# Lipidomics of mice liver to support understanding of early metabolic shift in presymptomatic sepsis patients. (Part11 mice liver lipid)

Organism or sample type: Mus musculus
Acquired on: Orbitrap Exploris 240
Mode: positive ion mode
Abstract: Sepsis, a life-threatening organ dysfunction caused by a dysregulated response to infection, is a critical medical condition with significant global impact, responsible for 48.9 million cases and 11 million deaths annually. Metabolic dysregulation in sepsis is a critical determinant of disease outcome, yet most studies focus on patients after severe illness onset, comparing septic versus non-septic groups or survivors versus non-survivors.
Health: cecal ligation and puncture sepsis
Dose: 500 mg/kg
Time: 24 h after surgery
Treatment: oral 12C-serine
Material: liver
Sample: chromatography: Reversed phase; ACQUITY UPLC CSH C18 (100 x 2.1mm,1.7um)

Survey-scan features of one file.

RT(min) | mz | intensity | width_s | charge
8.20 | 784.585 | 2.2e8 | 9 | 1
8.20 | 766.575 | 4.4e6 | 9 | 1
8.20 | 792.551 | 2.0e6 | 9 | 1
8.20 | 789.612 | 1.4e6 | 8 | 1
8.21 | 738.504 | 6.1e6 | 10 | 1
8.21 | 822.540 | 3.3e6 | 9 | 1
8.22 | 806.567 | 1.4e7 | 11 | 1
8.24 | 748.528 | 4.0e6 | 9 | 1
8.40 | 778.538 | 2.8e6 | 8 | 1
8.41 | 611.465 | 4.9e6 | 9 | 1
8.41 | 627.439 | 4.3e6 | 8 | 1
8.41 | 606.509 | 3.9e6 | 8 | 1
8.41 | 634.541 | 1.9e6 | 8 | 1
8.41 | 677.454 | 1.5e6 | 8 | 1
8.41 | 661.480 | 1.4e6 | 8 | 1
8.43 | 796.585 | 1.7e7 | 8 | 1
8.43 | 772.585 | 1.2e7 | 8 | 1
8.43 | 764.520 | 3.9e6 | 10 | 1
8.43 | 818.566 | 1.4e6 | 8 | 1
8.44 | 742.538 | 6.8e7 | 8 | 1
8.44 | 792.553 | 1.4e6 | 9 | 1
8.44 | 1484.069 | 1.3e6 | 7 | 1
8.63 | 768.590 | 3.4e6 | 11 | 1
8.68 | 766.538 | 4.2e6 | 13 | 1
8.68 | 834.601 | 1.7e6 | 11 | 1
8.79 | 772.585 | 1.6e7 | 11 | 1
8.83 | 794.606 | 3.5e6 | 13 | 1
8.90 | 660.556 | 2.7e6 | 9 | 1
8.91 | 632.525 | 5.5e6 | 9 | 1
8.93 | 637.480 | 4.4e6 | 9 | 1
8.94 | 653.454 | 3.8e6 | 9 | 1
8.96 | 724.527 | 5.9e6 | 9 | 1
8.96 | 798.600 | 2.5e6 | 14 | -
8.98 | 810.601 | 8.8e6 | 11 | 1
9.00 | 731.606 | 5.7e6 | 9 | 1
9.01 | 744.590 | 2.7e6 | 10 | 1
9.02 | 834.600 | 2.4e8 | 8 | 1
9.02 | 856.582 | 1.4e7 | 8 | 1
9.03 | 872.556 | 3.7e6 | 8 | 1
9.04 | 202.078 | 2.7e6 | 10 | -
9.06 | 754.538 | 4.5e6 | 9 | 1
9.06 | 768.553 | 2.0e6 | 12 | 1
9.11 | 734.569 | 4.7e7 | 10 | 1
9.11 | 860.616 | 3.8e6 | 11 | 1
9.11 | 756.550 | 2.7e6 | 9 | 1
9.11 | 750.543 | 2.2e6 | 12 | 1
9.35 | 810.600 | 4.7e6 | 11 | 1
9.39 | 710.573 | 1.6e6 | 12 | 1
9.40 | 703.469 | 2.6e6 | 12 | -
9.40 | 800.546 | 1.4e6 | 10 | -
9.41 | 687.496 | 2.8e6 | 12 | -
9.41 | 764.598 | 2.2e6 | 10 | 1
9.42 | 682.541 | 6.2e6 | 8 | 1
9.42 | 783.067 | 2.4e6 | 8 | 1
9.42 | 779.559 | 2.1e6 | 8 | 2
9.42 | 771.576 | 1.8e6 | 8 | 2
9.43 | 798.541 | 7.8e6 | 10 | 1
9.43 | 844.536 | 2.5e6 | 12 | 1
9.43 | 1185.855 | 1.8e6 | 7 | 2
9.43 | 916.548 | 1.4e6 | 11 | 1
9.45 | 760.585 | 6.4e8 | 10 | 1
9.45 | 782.567 | 3.4e7 | 10 | 1
9.45 | 850.556 | 2.1e6 | 11 | 1
9.45 | 798.600 | 1.9e6 | 9 | 1
9.46 | 202.078 | 5.1e6 | 10 | 1
9.46 | 730.539 | 2.2e6 | 9 | 1
9.53 | 610.185 | 2.2e6 | 9 | 1
9.61 | 611.608 | 2.1e6 | 9 | 1
9.62 | 560.501 | 7.7e6 | 8 | 1
9.62 | 576.475 | 2.5e6 | 7 | 1
9.63 | 520.509 | 7.9e6 | 9 | 1
9.63 | 768.554 | 1.5e6 | 9 | 1
9.65 | 538.519 | 1.3e7 | 9 | 1
9.70 | 832.582 | 3.0e7 | 11 | 1
9.70 | 821.594 | 1.6e6 | 7 | 2
9.71 | 810.600 | 6.7e8 | 9 | 1
9.71 | 792.554 | 1.1e8 | 9 | 1
9.71 | 848.556 | 8.4e6 | 10 | 1
9.71 | 202.078 | 6.1e6 | 10 | -
9.71 | 203.086 | 1.5e6 | 10 | -
9.72 | 786.601 | 8.0e7 | 12 | 1
9.72 | 808.583 | 3.6e6 | 14 | -
9.74 | 814.535 | 3.8e6 | 11 | 1
9.75 | 894.556 | 1.4e6 | 13 | -
9.78 | 809.586 | 2.1e6 | 14 | -
9.78 | 818.568 | 1.6e6 | 10 | 1
9.81 | 836.616 | 1.9e7 | 10 | 1
9.86 | 603.439 | 1.7e6 | 9 | 1
9.87 | 587.465 | 2.1e6 | 10 | 1
9.87 | 582.509 | 1.5e6 | 11 | 1
10.06 | 768.554 | 4.4e6 | 9 | 1
10.06 | 945.577 | 1.4e6 | 5 | 1
10.06 | 970.555 | 1.3e6 | 13 | -
10.08 | 809.586 | 2.1e7 | 13 | -
10.08 | 202.078 | 7.2e6 | 11 | -
10.08 | 1202.883 | 1.3e6 | 6 | -
10.09 | 786.600 | 1.2e9 | 10 | 1
10.09 | 805.575 | 3.0e6 | 9 | 1
10.09 | 870.552 | 2.9e6 | 13 | 1
10.09 | 1191.388 | 2.3e6 | 9 | 1
10.09 | 412.778 | 1.4e6 | 12 | 2
10.09 | 839.569 | 1.3e6 | 9 | -
10.11 | 824.556 | 9.7e6 | 13 | 1
10.11 | 797.591 | 3.9e6 | 9 | 2
10.11 | 1191.887 | 1.6e6 | 7 | -
10.11 | 1198.374 | 1.4e6 | 9 | 2
10.12 | 809.084 | 3.1e6 | 11 | -
10.12 | 1190.390 | 2.0e6 | 8 | 2
10.12 | 1224.376 | 2.0e6 | 9 | 2
10.12 | 1199.376 | 1.7e6 | 9 | 2
10.12 | 1201.378 | 1.5e6 | 7 | 2
10.13 | 808.582 | 4.2e7 | 13 | -
10.13 | 876.570 | 2.8e6 | 13 | 1
10.13 | 787.679 | 2.5e6 | 5 | -
10.13 | 840.069 | 1.5e6 | 10 | 2
10.14 | 806.077 | 3.2e6 | 9 | 2
10.14 | 203.081 | 1.4e6 | 8 | -
10.14 | 786.450 | 1.4e6 | 9 | -
10.15 | 203.086 | 1.7e6 | 10 | -
10.17 | 718.538 | 6.1e6 | 13 | 1
10.19 | 812.616 | 2.5e7 | 13 | 1
10.19 | 834.598 | 1.9e6 | 14 | 1
10.20 | 658.540 | 2.8e6 | 10 | 1
10.25 | 608.525 | 1.3e7 | 9 | 1
10.25 | 613.480 | 1.1e7 | 13 | 1
10.25 | 629.454 | 8.2e6 | 13 | 1
10.25 | 636.556 | 4.2e6 | 11 | 1
10.25 | 663.496 | 2.0e6 | 9 | 1
10.25 | 650.572 | 1.7e6 | 11 | 1
10.25 | 679.470 | 1.5e6 | 10 | -
10.43 | 848.616 | 3.7e6 | 9 | 1
10.46 | 791.539 | 5.7e6 | 11 | 1
10.46 | 684.556 | 2.6e6 | 8 | 1
10.47 | 841.644 | 3.1e6 | 10 | 1
10.47 | 774.601 | 2.7e6 | 10 | -
10.47 | 787.528 | 1.8e6 | 10 | 2
10.48 | 768.553 | 3.4e8 | 9 | 1
10.48 | 202.078 | 4.0e6 | 11 | -
10.48 | 806.506 | 3.3e6 | 11 | 1
10.49 | 744.553 | 4.9e6 | 11 | 1
10.49 | 998.288 | 4.8e6 | 10 | 1
10.49 | 852.507 | 1.4e6 | 14 | 1
10.50 | 736.543 | 9.0e7 | 10 | 1
10.50 | 790.535 | 1.2e7 | 12 | -
10.50 | 764.575 | 4.1e6 | 9 | 1
10.50 | 750.559 | 2.9e6 | 9 | 1
10.51 | 663.454 | 5.5e7 | 9 | 1
10.51 | 680.480 | 3.9e7 | 9 | 1
10.52 | 1342.926 | 1.8e6 | 8 | 1
10.53 | 706.496 | 4.1e6 | 8 | 1
10.54 | 708.511 | 3.8e7 | 10 | 1
10.54 | 722.527 | 1.4e7 | 10 | 1
10.54 | 1398.989 | 2.5e6 | 8 | 1
10.56 | 794.569 | 6.7e6 | 11 | 1
10.56 | 685.436 | 6.7e6 | 9 | 1
10.58 | 701.410 | 4.3e6 | 10 | 1
10.87 | 634.541 | 3.1e7 | 9 | 1
10.87 | 639.496 | 3.0e7 | 9 | 1
10.87 | 676.588 | 5.3e6 | 10 | 1
10.87 | 1256.003 | 3.1e6 | 7 | 1
10.87 | 720.590 | 2.5e6 | 11 | 1
10.88 | 655.470 | 2.0e7 | 10 | 1
10.88 | 662.572 | 1.3e7 | 9 | 1
10.89 | 836.616 | 2.9e6 | 11 | 1
10.90 | 744.554 | 3.9e7 | 11 | 1
10.90 | 774.601 | 2.8e6 | 12 | 1
10.90 | 766.536 | 2.8e6 | 11 | 1
10.91 | 812.616 | 3.0e7 | 11 | 1
10.93 | 834.598 | 1.4e6 | 10 | -
10.96 | 770.568 | 1.4e6 | 14 | -
11.10 | 746.606 | 2.0e6 | 18 | 1
11.22 | 824.617 | 1.4e6 | 13 | 1
11.55 | 658.541 | 2.2e6 | 10 | 1
11.55 | 663.496 | 1.8e6 | 10 | 1
11.68 | 800.616 | 3.0e6 | 14 | 1
11.75 | 770.569 | 1.9e6 | 13 | 1
11.82 | 684.557 | 1.4e6 | 15 | 1
11.99 | 759.637 | 1.9e6 | 14 | -
12.02 | 785.653 | 3.1e6 | 15 | 1
12.12 | 762.601 | 1.6e6 | 15 | 1
12.24 | 684.203 | 2.3e6 | 11 | 1
12.51 | 811.669 | 2.4e6 | 13 | 1
12.55 | 788.616 | 1.8e7 | 16 | 1
12.79 | 610.541 | 1.5e6 | 12 | 1
12.80 | 615.496 | 1.5e6 | 13 | 1
13.10 | 638.572 | 1.1e7 | 6 | 1
13.10 | 631.470 | 1.1e7 | 7 | 1
13.10 | 313.274 | 1.4e6 | 5 | 1
13.11 | 610.540 | 4.1e7 | 6 | 1
13.11 | 615.496 | 3.1e7 | 6 | 1
13.11 | 652.588 | 5.8e6 | 6 | 1
13.11 | 1208.002 | 4.8e6 | 5 | 1
13.12 | 575.503 | 1.8e6 | 5 | 1
13.18 | 1128.370 | 1.5e6 | 4 | 1
13.19 | 1072.307 | 9.5e6 | 4 | 1
13.19 | 814.632 | 9.3e6 | 5 | 1
13.19 | 1102.339 | 1.3e6 | 3 | 1
13.20 | 746.570 | 2.5e6 | 6 | 1
13.21 | 636.556 | 1.2e8 | 4 | 1
13.21 | 641.511 | 5.3e7 | 5 | 1
13.21 | 664.587 | 2.1e7 | 4 | 1
13.21 | 657.485 | 1.8e7 | 5 | 1
13.21 | 678.603 | 1.3e7 | 5 | 1
13.21 | 1260.033 | 8.6e6 | 4 | 1
13.21 | 692.619 | 4.0e6 | 3 | 1
13.21 | 619.530 | 3.4e6 | 4 | 1
13.21 | 614.551 | 2.0e6 | 5 | 1
13.21 | 662.572 | 1.6e6 | 4 | 1
13.21 | 285.221 | 1.5e6 | 4 | -
13.21 | 339.289 | 1.4e6 | 4 | -
13.21 | 337.273 | 1.3e6 | 4 | -
13.22 | 202.078 | 4.7e6 | 5 | 1
13.22 | 601.518 | 3.0e6 | 4 | 1
13.26 | 799.669 | 3.6e6 | 5 | 1
13.28 | 796.585 | 3.6e6 | 5 | 1
13.29 | 773.653 | 2.5e6 | 5 | 1
13.29 | 536.613 | 2.0e6 | 4 | 1
13.33 | 662.572 | 1.7e6 | 9 | 1
13.33 | 667.528 | 1.6e6 | 9 | 1
13.53 | 548.504 | 1.3e6 | 13 | 1
13.57 | 966.317 | 1.5e6 | 3 | 1
13.59 | 708.511 | 2.0e6 | 67 | 1
13.61 | 813.684 | 1.2e8 | 4 | 1
13.61 | 835.666 | 2.3e7 | 4 | 1
13.61 | 1146.326 | 9.1e6 | 3 | 1
13.61 | 202.078 | 4.0e6 | 5 | 1
13.61 | 851.640 | 3.4e6 | 3 | 1
13.61 | 903.655 | 1.4e6 | 4 | 1
13.62 | 825.623 | 1.7e6 | 3 | 1
13.63 | 787.668 | 6.6e7 | 4 | 1
13.63 | 809.650 | 1.2e7 | 4 | 1
13.63 | 738.549 | 1.3e6 | 66 | -
13.64 | 816.647 | 2.7e6 | 6 | 1
13.64 | 722.528 | 1.5e6 | 66 | -
13.65 | 591.496 | 1.1e7 | 3 | 1
13.65 | 758.221 | 4.7e6 | 4 | 1
13.65 | 607.470 | 4.5e6 | 4 | 1
13.65 | 1160.002 | 4.2e6 | 3 | 1
13.65 | 586.541 | 2.7e6 | 4 | 1
13.66 | 551.503 | 2.4e6 | 3 | 1
13.68 | 1186.018 | 1.3e6 | 3 | 1
13.70 | 617.511 | 1.8e7 | 4 | 1
13.70 | 612.556 | 1.5e7 | 4 | 1
13.70 | 633.485 | 6.8e6 | 4 | 1
13.70 | 1212.033 | 3.9e6 | 3 | 1
13.70 | 640.584 | 2.9e6 | 7 | 1
13.70 | 654.603 | 2.4e6 | 4 | 1
13.71 | 680.480 | 1.9e6 | 48 | 1
13.71 | 664.457 | 1.4e6 | 63 | -
13.71 | 577.518 | 1.4e6 | 4 | 1
13.73 | 662.572 | 9.3e6 | 4 | 1
13.73 | 667.527 | 8.1e6 | 4 | 1
13.73 | 683.501 | 3.3e6 | 4 | 1
13.73 | 690.603 | 1.9e6 | 4 | 1
13.73 | 704.618 | 1.3e6 | 4 | 1
13.76 | 638.572 | 2.1e7 | 4 | 1
13.76 | 643.527 | 1.9e7 | 4 | 1
13.76 | 663.454 | 2.8e6 | 64 | -
13.76 | 680.619 | 2.7e6 | 4 | 1
13.76 | 1264.063 | 1.7e6 | 3 | 1
13.77 | 736.543 | 9.4e6 | 65 | -
13.77 | 659.501 | 7.4e6 | 4 | 1
13.77 | 666.603 | 3.1e6 | 5 | 1
13.81 | 620.598 | 7.1e6 | 4 | 1
13.81 | 642.580 | 5.6e6 | 4 | 1
13.81 | 594.582 | 3.7e6 | 4 | 1
13.81 | 616.564 | 3.1e6 | 4 | 1
13.81 | 693.687 | 2.6e6 | 4 | 1
13.81 | 602.587 | 2.2e6 | 4 | 1
13.81 | 667.671 | 1.4e6 | 4 | 1
13.81 | 576.571 | 1.4e6 | 4 | 1
13.83 | 832.663 | 1.9e6 | 4 | 1
13.83 | 810.682 | 1.9e6 | 4 | 1
13.83 | 815.699 | 1.4e6 | 5 | 1
13.86 | 664.588 | 3.1e6 | 4 | 1
13.86 | 669.543 | 3.0e6 | 4 | 1
13.86 | 806.648 | 2.2e6 | 3 | 1
13.86 | 784.666 | 2.0e6 | 4 | 1
13.86 | 685.517 | 1.6e6 | 4 | 1
13.89 | 646.613 | 5.9e6 | 5 | 1
13.89 | 668.595 | 5.0e6 | 5 | 1
13.89 | 719.702 | 2.3e6 | 5 | 1
13.90 | 628.603 | 1.5e6 | 5 | 1
13.91 | 642.580 | 1.9e6 | 5 | 1
13.93 | 1220.345 | 5.7e6 | 3 | 1
13.94 | 801.684 | 8.5e6 | 5 | 1
13.96 | 269.226 | 1.9e6 | 5 | 1
14.08 | 269.226 | 1.8e6 | 5 | 1
14.10 | 634.614 | 1.7e6 | 3 | 1
14.10 | 656.596 | 1.6e6 | 4 | 1
14.11 | 737.546 | 4.8e6 | 65 | -
14.20 | 1294.364 | 3.5e6 | 3 | 1
14.22 | 815.700 | 1.6e7 | 5 | 1
14.22 | 837.682 | 2.1e6 | 5 | 1
14.25 | 619.527 | 1.9e7 | 4 | 1
14.25 | 614.572 | 8.0e6 | 4 | 1
14.25 | 1216.065 | 7.6e6 | 4 | 1
14.25 | 635.501 | 5.8e6 | 4 | 1
14.25 | 579.535 | 4.9e6 | 4 | 1
14.25 | 656.619 | 1.8e6 | 4 | 1
14.25 | 642.603 | 1.7e6 | 4 | 1
14.26 | 647.459 | 2.7e6 | 5 | 1
14.33 | 744.593 | 3.6e6 | 4 | 1
14.33 | 749.548 | 2.5e6 | 4 | 1
14.36 | 648.629 | 2.6e7 | 4 | 1
14.36 | 670.611 | 1.9e7 | 5 | 1
14.36 | 721.718 | 1.1e7 | 4 | 1
14.36 | 686.585 | 3.2e6 | 5 | 1
14.37 | 630.618 | 6.8e6 | 4 | 1
14.37 | 707.704 | 1.7e6 | 4 | 1
14.40 | 622.613 | 9.1e6 | 4 | 1
14.40 | 644.595 | 7.8e6 | 4 | 1
14.40 | 695.703 | 3.9e6 | 4 | 1
14.40 | 604.603 | 3.3e6 | 4 | 1
14.45 | 1368.383 | 2.3e6 | 4 | 1
14.55 | 524.459 | 1.5e6 | 7 | 1
14.57 | 269.226 | 4.7e7 | 4 | 1
14.65 | 658.611 | 2.0e6 | 5 | 1
14.65 | 636.629 | 1.9e6 | 5 | 1
14.67 | 1442.402 | 1.4e6 | 3 | 1
14.76 | 647.559 | 8.8e6 | 5 | 1
14.76 | 642.603 | 4.2e6 | 4 | 1
14.76 | 663.533 | 3.2e6 | 5 | 1
14.77 | 1272.128 | 1.4e6 | 3 | 1
14.89 | 650.645 | 4.9e6 | 5 | 1
14.89 | 672.627 | 4.9e6 | 5 | 1
14.89 | 723.734 | 1.8e6 | 5 | 1
14.90 | 632.634 | 1.4e6 | 5 | 1
14.93 | 744.654 | 2.5e6 | 6 | -
14.94 | 772.685 | 1.5e7 | 22 | 1
14.94 | 699.596 | 1.3e7 | 7 | 1
14.94 | 721.577 | 9.3e6 | 9 | 1
14.94 | 737.546 | 2.6e6 | 25 | 1
14.94 | 758.670 | 2.6e6 | 7 | 1
15.07 | 812.655 | 8.0e6 | 4 | 1
15.07 | 833.584 | 2.3e6 | 4 | 1
15.08 | 817.610 | 4.6e6 | 4 | 1
15.08 | 868.717 | 3.4e6 | 4 | 1
15.08 | 840.686 | 2.5e6 | 4 | 1
15.08 | 854.702 | 1.7e6 | 4 | 1
15.19 | 1440.991 | 1.7e6 | 5 | 1
15.20 | 788.677 | 1.3e6 | 11 | -
15.21 | 1467.006 | 9.0e6 | 4 | 1
15.21 | 814.692 | 2.5e6 | 6 | 1
15.21 | 1471.960 | 2.0e6 | 4 | 1
15.22 | 840.707 | 2.6e6 | 8 | 1
15.27 | 845.663 | 1.4e6 | 10 | 1
15.29 | 887.652 | 1.7e6 | 6 | 1
15.29 | 922.785 | 1.5e6 | 7 | 1
15.30 | 866.723 | 3.5e6 | 7 | 1
15.30 | 871.679 | 2.1e6 | 6 | 1
15.32 | 916.739 | 1.7e6 | 5 | 1
15.35 | 892.739 | 3.6e6 | 12 | 1
15.35 | 897.695 | 1.9e6 | 12 | 1
15.35 | 913.668 | 1.7e6 | 12 | 1
15.35 | 948.801 | 1.6e6 | 13 | 1
15.37 | 942.754 | 2.8e6 | 5 | 1
15.37 | 947.710 | 1.7e6 | 5 | 1
15.37 | 963.684 | 1.6e6 | 5 | 1
15.41 | 790.692 | 2.2e6 | 10 | 1
15.41 | 795.647 | 1.4e6 | 8 | 1
15.45 | 1469.022 | 2.7e6 | 4 | 1
15.46 | 816.707 | 5.0e6 | 7 | 1
15.46 | 821.663 | 2.7e6 | 7 | 1
15.46 | 872.769 | 2.6e6 | 7 | 1
15.46 | 837.637 | 2.0e6 | 6 | 1
15.46 | 858.755 | 1.4e6 | 6 | 1
15.52 | 842.723 | 1.1e7 | 7 | 1
15.52 | 847.678 | 5.5e6 | 6 | 1
15.52 | 898.784 | 4.7e6 | 7 | 1
15.52 | 863.652 | 3.4e6 | 6 | 1
15.52 | 884.770 | 2.2e6 | 7 | 1
15.57 | 868.739 | 3.0e7 | 5 | 1
15.57 | 873.694 | 1.3e7 | 5 | 1
15.57 | 889.668 | 8.2e6 | 5 | 1
15.57 | 910.786 | 5.4e6 | 5 | 1
15.58 | 924.801 | 1.2e7 | 5 | 1
15.58 | 897.771 | 3.7e6 | 6 | -
15.59 | 918.754 | 1.1e7 | 5 | 1
15.59 | 923.710 | 4.1e6 | 6 | 1
15.59 | 939.684 | 3.1e6 | 5 | 1
15.59 | 974.816 | 3.1e6 | 7 | 1
15.59 | 960.801 | 1.7e6 | 5 | 1
15.62 | 894.754 | 3.6e7 | 5 | 1
15.62 | 950.817 | 1.4e7 | 4 | 1
15.62 | 899.710 | 1.4e7 | 5 | 1
15.62 | 915.684 | 8.1e6 | 5 | 1
15.62 | 922.785 | 7.8e6 | 4 | 1
15.62 | 936.801 | 6.5e6 | 5 | 1
15.64 | 944.770 | 1.5e7 | 4 | 1
15.64 | 949.726 | 5.8e6 | 5 | 1
15.64 | 1000.833 | 4.8e6 | 4 | 1
15.64 | 965.699 | 4.3e6 | 5 | 1
15.64 | 972.801 | 3.3e6 | 4 | 1
15.64 | 986.817 | 2.4e6 | 4 | 1
15.74 | 797.663 | 1.8e6 | 5 | 1
15.75 | 792.707 | 3.4e6 | 5 | 1
15.75 | 848.768 | 2.2e6 | 5 | 1
15.78 | 818.723 | 1.5e7 | 5 | 1
15.78 | 874.784 | 7.5e6 | 5 | 1
